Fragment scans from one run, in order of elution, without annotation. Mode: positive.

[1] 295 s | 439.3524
strong (>30%): 203.1620 191.1604 189.1445
medium (5-30%): 133.0768 147.0941 119.0581 437.1880 121.0745 135.0921 149.1105 205.1766 163.1250 184.0538 175.1277 204.1655 95.0564 107.0575 161.1109 201.1470 109.0741 145.0782 93.0401 131.0617 105.0418 177.1439 190.1480 221.1731 173.1113 249.1764 159.0957 185.1133 253.1806 199.1263 163.0887 235.1577 175.0906

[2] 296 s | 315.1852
strong (>30%): 187.0928
medium (5-30%): 171.0605 199.0934 213.1108 188.0967 315.1845 227.1281 147.0579 157.0430 145.0420 271.1931 131.0609 109.0748 209.1157 173.0755
weak (<5%): 269.1760 129.0451 117.0425 171.0969 172.0656 197.1142 226.1205 159.0961 189.1073 107.0583 143.0621 147.0950 149.0744 227.1651 251.1666 173.1125 214.1122 169.0799 105.0420 253.1811 91.0256

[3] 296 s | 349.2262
strong (>30%): 349.2261
medium (5-30%): 347.2108 159.0954 221.0992
weak (<5%): 76.9728 347.1673 209.1153 148.9892 157.0793

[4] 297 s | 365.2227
strong (>30%): 221.0981
medium (5-30%): 236.1257 365.2197 138.0419 195.0808 105.0425 222.0997 235.1143 95.0570 163.1263 81.0402 93.0404 121.0761 108.9997 159.0941 131.0577 163.0883 191.0873 219.1207
weak (<5%): 147.0957 243.1961 109.0703 292.1526 345.1699 91.0253 347.2133

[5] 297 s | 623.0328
strong (>30%): 623.0325 540.0042 477.9857
medium (5-30%): 558.0157 393.9642 475.9884 455.9841 413.9705 415.9695 331.9442 541.0054 351.9506 289.9335 457.9782 565.2430
weak (<5%): 333.9392 353.9488 290.9162 269.9253 373.9567 395.9627

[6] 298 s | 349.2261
strong (>30%): 349.2259
medium (5-30%): 347.2104 184.0556 107.0568 221.0990 151.0865 109.0742 243.1940
weak (<5%): 207.0822 133.0796 121.0377 148.0949 347.2517

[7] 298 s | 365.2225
strong (>30%): 221.0984
medium (5-30%): 93.0405 95.0558 121.0739 195.0818 236.1233 222.1005 143.0630 347.2084 365.2215 107.0589 235.1123
weak (<5%): 363.1642 123.0919 109.0746 145.0793 163.0847 171.0955 165.1044 277.1265 261.2077

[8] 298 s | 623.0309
strong (>30%): 623.0319 540.0038 477.9862
medium (5-30%): 558.0153 475.9899 393.9649 455.9836 415.9681 413.9693 541.0073 331.9442 351.9539 289.9317 457.9781
weak (<5%): 269.9228 395.9562

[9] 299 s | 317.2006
strong (>30%): 149.0735 271.1931
medium (5-30%): 317.2004 109.0743 187.0931 105.0423 189.1099 147.0576 163.0903 133.0774 145.0775 121.0747 107.0212 269.1745 229.1411 139.0891 173.0763 147.0958 150.0793 95.0565 227.1265 107.0581 121.0400 253.1836 135.0941 211.1302 133.0394 199.0961 161.0753 201.1087 161.1093
weak (<5%): 213.1094 243.1979 175.0903 81.0390 117.0457

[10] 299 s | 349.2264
strong (>30%): 349.2259
medium (5-30%): 347.2130 221.1006 235.1149 107.0580 222.1017
weak (<5%): 81.0368 145.0794 243.1235 187.0935 184.0569 121.0381

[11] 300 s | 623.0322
strong (>30%): 623.0322 540.0043 477.9857
medium (5-30%): 558.0154 475.9905 393.9650 455.9829 413.9706 331.9449 415.9669 541.0068 351.9538 289.9310
weak (<5%): 269.9234 457.9791 333.9420 287.9355 395.9594 353.9454 352.9380 478.9836

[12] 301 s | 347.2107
strong (>30%): 221.0981 347.2107 235.1159
medium (5-30%): 95.0564 147.0951 222.1054 151.0856 184.0554 157.0800 345.1955 217.1033 147.0607 107.0597 139.0871 171.0976
weak (<5%): 69.0369

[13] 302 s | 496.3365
strong (>30%): 184.0538
medium (5-30%): 493.3252 104.0789 494.3315 496.3379 185.0583 124.9740
weak (<5%): 86.0661 478.3296 313.2666 109.0743 147.0941 121.0760 258.0974 187.1298 175.1265 186.0597 235.1186 413.3004 311.2219 479.3285 162.9930 177.1496 171.0961 133.0764 139.0885 467.3457

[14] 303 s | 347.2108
strong (>30%): 221.0992 347.2089
medium (5-30%): 235.1145 222.1016 236.1168 81.0386 93.0384 184.0560 109.0764 107.0567
weak (<5%): 189.1112

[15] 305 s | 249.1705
strong (>30%): 193.1035
medium (5-30%): 124.0614 249.1717 137.0354 145.0752 133.0776 201.1465 105.0426 133.0396 91.0239 173.1118 194.1084 159.0943 131.0590 119.0575
weak (<5%): 160.1009 138.0401

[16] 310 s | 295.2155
strong (>30%): 151.0892 93.0407 81.0387 179.1226 91.0240 95.0572 133.0775 135.0923 161.1115 119.0595 107.0584 109.0743 121.0740 237.0974
medium (5-30%): 79.0231 147.0935 97.0364 105.0428 109.0372 95.0195 209.1004 153.0318 163.0910 293.1605 277.2032 181.0284 111.0176 153.1066 99.0513 195.0844 97.0725 137.0715 125.0710 83.0545 157.0797 83.0191

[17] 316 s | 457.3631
strong (>30%): 457.3629
medium (5-30%): 189.1451 133.0763 107.0580 109.0736 135.0924 95.0568 175.1278 177.1444 119.0598 203.1622 159.0943 121.0759 161.1101 147.0941 149.1095 175.0930 123.0907 439.3522 201.1463 105.0422 187.1283 303.2210
weak (<5%): 455.3442 135.0566 163.1285 285.2099 235.1549 173.1141 217.1410 149.0719 145.0772 440.3562 213.1475 455.2704 199.1302

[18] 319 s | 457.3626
strong (>30%): 457.3651
medium (5-30%): 189.1451 147.0948 121.0747 109.0745 439.3516 161.1115 135.0915 95.0555 149.1095 175.1284 455.3497 107.0582 123.0910 133.0772 235.1514 191.1628 177.1446 203.1602 157.0802 159.0947 213.1484 163.1272 175.0924 201.1456 145.0785 439.3180 173.1104 149.0739 303.2213 105.0412 119.0589 137.1092 217.1419 171.0983 187.1321

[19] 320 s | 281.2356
strong (>30%): 149.0012
medium (5-30%): 121.0027 95.0572 81.0392 107.0595 135.0939 150.0036 133.0767 119.0595 266.9886 93.0402 121.0758 109.0723
weak (<5%): 209.0690 97.0363

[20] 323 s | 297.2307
strong (>30%): 183.1189
medium (5-30%): 95.0564 169.1391 153.1044 109.0741 93.0403 251.2226 81.0390 107.0573 79.0222 121.0759 135.0932 184.1225 83.0539 141.1040 105.0433 97.0370 67.0206 97.0709 145.0773 113.0335
weak (<5%): 261.2078 135.0570 149.1104 123.0915 91.0248 147.0947 149.0744 111.0523 137.0715 279.2209 137.1094 233.2064 96.0599 131.0605 70.9813

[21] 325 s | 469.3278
strong (>30%): 469.3283 189.1449 423.3172 135.0937 467.3086 329.2375
medium (5-30%): 241.1794 107.0595 121.0753 427.3552 159.0961 175.1276 109.0733 145.0779 177.1428 205.1410 133.0741 213.1451 235.1549 217.1420 163.1293 203.1243 119.0597 233.1373 157.0786 199.1301 161.1094 137.0709 187.1319 221.1355 163.0909 207.1570 271.1909 95.0549 201.1449 203.1624

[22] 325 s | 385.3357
strong (>30%): 268.2870 310.3001
medium (5-30%): 311.2998 292.2886 385.3347 269.2898 109.0742 95.0556 130.0251 148.0365 83.0545 97.0362 293.2789 103.0225 123.0911 149.1093 81.0383 97.0717 121.0743 135.0934 282.3029 96.0524 111.0890 84.0138 101.0421 69.0366 85.0711 111.0527 93.0401
weak (<5%): 85.0089 163.1265 107.0577 325.3008 275.2618 102.0265 126.0292

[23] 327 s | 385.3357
strong (>30%): 268.2870 310.2997 292.2880
medium (5-30%): 311.2979 269.2908 385.3358 97.0360 95.0564 109.0739 103.0224 107.0577 97.0723 149.1094 282.3018 293.2823 83.0545 111.0898 96.0519 121.0752 81.0393 130.0241 93.0405 135.0915 123.0904
weak (<5%): 294.2710 101.0421 275.2595 69.0366 312.2991 85.0091 85.0711 324.3158 82.0345 111.0531 137.1094 325.3046

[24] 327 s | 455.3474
strong (>30%): 203.1615 189.1453 201.1461 147.0949 161.1116 133.0780 119.0591 229.1793 135.0929 175.1284 455.3477 215.1626
medium (5-30%): 121.0754 437.3349 109.0731 149.1105 163.1275 145.0780 255.1973 187.1296 177.1428 95.0567 202.1487 107.0579 191.1616 123.0910 159.0945 173.1125 453.3322 409.3431 207.1554 190.1478 199.1300 204.1637 243.1966 221.1727

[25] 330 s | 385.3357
strong (>30%): 268.2871 310.2992
medium (5-30%): 292.2877 311.2992 385.3362 269.2899 95.0559 97.0358 149.1099 293.2829 97.0719 109.0741 83.0549 103.0223 107.0573 85.0090 93.0399 69.0362 81.0387 121.0748 282.3045 101.0421 96.0520 111.0900 123.0913 135.0930
weak (<5%): 294.2734 82.0348 312.2985 100.0472 324.3159 60.0107 111.0524 163.1277 138.1100 85.0707

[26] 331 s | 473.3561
strong (>30%): 175.1282 189.1449 427.3512 177.1438 191.1605 119.0589 105.0422 425.3368 203.1622 135.0923
medium (5-30%): 235.1547 207.1564 215.1629 201.1476 471.3393 233.1754 121.0749 187.1299 133.0767 109.0740 428.3557 107.0575 147.0929 95.0557 161.1117 190.1483 205.1405 145.0781 163.1282 407.3268 149.1090 159.0952 426.3404 176.1306 173.1118 231.1593

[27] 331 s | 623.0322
strong (>30%): 623.0325 540.0048 477.9860
medium (5-30%): 558.0155 393.9643 455.9839 475.9906 415.9659 413.9711 331.9445 541.0066 351.9516
weak (<5%): 373.9567 353.9485 395.9616 621.4020 605.2402 457.9774 545.2161 289.9306

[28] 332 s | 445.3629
strong (>30%): 445.3642 427.3503 287.1884 191.0881 409.3398 175.0917 269.1764 109.0737 133.0770 145.0780 428.3548 159.0951 173.0745 135.0924
medium (5-30%): 147.0942 157.0788 199.1308 107.0581 119.0594 121.0751 95.0562 185.1124 149.1098 288.1928 161.1124 251.1661 391.3279 161.0743 171.0956 163.1271 81.0390 163.0910 273.1714 410.3436 215.1267 175.1276

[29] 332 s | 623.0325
strong (>30%): 623.0311 540.0039 477.9866
medium (5-30%): 558.0171 475.9903 393.9648 455.9834 415.9671 413.9700 331.9453 541.0077 351.9515 289.9311 545.2191 605.2407
weak (<5%): 457.9772 395.9615 607.2510 478.9847 353.9477

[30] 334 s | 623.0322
strong (>30%): 623.0317 540.0037 477.9850 558.0150
medium (5-30%): 393.9647 475.9895 455.9836 413.9706 415.9646 541.0056 331.9440 351.9515 289.9332 147.0212 290.9140 329.9485 457.9806 373.9571 125.9664
weak (<5%): 353.9458 291.9279 269.9260 352.9383 333.9399

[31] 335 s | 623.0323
strong (>30%): 623.0322 540.0042 477.9857
medium (5-30%): 558.0154 455.9839 475.9898 393.9641 545.2164 605.2381 413.9706 415.9665 331.9455 541.0083 573.2103 289.9329 351.9510 457.9782 546.2207 606.2417
weak (<5%): 147.0217 353.9480 329.9500 395.9608 290.9181

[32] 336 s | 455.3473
strong (>30%): 455.3469 109.0742 173.1109 135.0934 95.0568 189.1451 133.0761
medium (5-30%): 399.2841 161.1118 147.0948 121.0757 123.0911 215.1611 149.1097 107.0569 175.1268 203.1615 177.1427 159.0959 119.0603 163.1268 185.1129 137.1082 201.1467 157.0811 219.1573 213.1469 187.1294 145.0779 93.0399 255.1970 439.3538 453.3278 241.1834 421.3416 149.0729

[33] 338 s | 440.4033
strong (>30%): 340.3110 283.2523 121.0752
medium (5-30%): 133.0772 161.1115 147.0937 135.0923 284.2531 175.1275 189.1444 173.1120 341.3161 109.0738 159.0956 201.1464 107.0582 145.0787 233.1748 123.0908 95.0560 119.0593 163.1278 300.2781 137.1083 422.3742 105.0411 215.1609 245.2130 257.2126 149.1109 177.1444 161.0744 157.0804 102.0632 227.1624 171.0961

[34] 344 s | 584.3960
strong (>30%): 584.3945
weak (<5%): 164.0126 566.3824 567.3870 163.0298 124.0129 401.3332 163.0547 184.0534 565.3943

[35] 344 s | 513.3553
strong (>30%): 477.3307 513.3528 189.1463 511.3354 511.2967
medium (5-30%): 217.1413 135.0934 317.2021 175.1263 283.2493 256.2502 467.3470 371.2115 123.0908 277.1689 121.0743 147.0946 159.0942 235.1526 435.3195 184.0576 271.1960 510.3523 109.0728 203.1608 119.0602 407.3284 95.0549 149.1088 201.1457 409.3397 133.0778 163.1284 173.1107 247.1560 145.0782

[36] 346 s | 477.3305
strong (>30%): 477.3299 137.0355
medium (5-30%): 413.3336 109.0370 159.0963 133.0771 135.0922 251.0312 109.0729 460.3761 385.3394 147.0933 145.0790 363.1657 185.1131 95.0560 177.0723 173.1134 107.0571 121.0750 179.0492 189.1101 149.1085 155.0484 307.0982 193.1057 187.0933 157.0784 371.2101 175.0903 171.0956 221.0965 81.0389 105.0419
weak (<5%): 97.0718 161.0750

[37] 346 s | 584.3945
strong (>30%): 584.3950
medium (5-30%): 164.0137
weak (<5%): 566.3879 567.3858 163.0289 163.0548 124.0120 565.3965 558.0178 153.0328 165.0178 582.4361 123.0279 568.4008 135.0922 97.0718

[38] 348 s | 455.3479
strong (>30%): 203.1621 189.1451 147.0943 201.1463 133.0770 119.0595 135.0924 161.1113
medium (5-30%): 247.1547 121.0753 107.0583 175.1284 163.1267 159.0952 95.0564 187.1294 229.1798 109.0742 215.1626 191.1608 173.1120 204.1657 207.1572 145.0781 149.1100 437.3361 105.0419 177.1438 177.0711 243.1964 123.0912 409.3400 221.1741 202.1488 190.1492 93.0407

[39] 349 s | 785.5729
strong (>30%): 331.2153 184.0544
medium (5-30%): 332.2176
weak (<5%): 374.2986 479.3067 313.2635 333.2200 783.4989 783.4225 335.2459 770.5401 782.5500 333.2657 477.3225 185.0560 109.0739 782.4513 479.3456 782.4955 151.0901 334.2286 783.5718 95.0202 221.0959 451.3201 133.0771 480.3137 223.1251 273.1743

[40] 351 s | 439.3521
strong (>30%): 203.1618 191.1600 189.1445
medium (5-30%): 147.0946 95.0561 135.0926 137.1090 133.0769 107.0583 121.0751 109.0740 175.1276 205.1772 149.1102 201.1464 204.1652 123.0908 119.0595 439.3545 81.0386 161.1112 215.1644 177.1435 249.1694 163.1277 192.1647 105.0426 159.0941 221.1729 173.1111 393.3440 190.1481 145.0774 217.1775 187.1282 136.0949

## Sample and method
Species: Trachymyrmex septentrionalis and its fungal garden
Acquired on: impact HD
Extract: dichloromethane:methanol 2:1
Material: fungus garden
Latitude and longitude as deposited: 39.92 N, 74.52 W
Dataset: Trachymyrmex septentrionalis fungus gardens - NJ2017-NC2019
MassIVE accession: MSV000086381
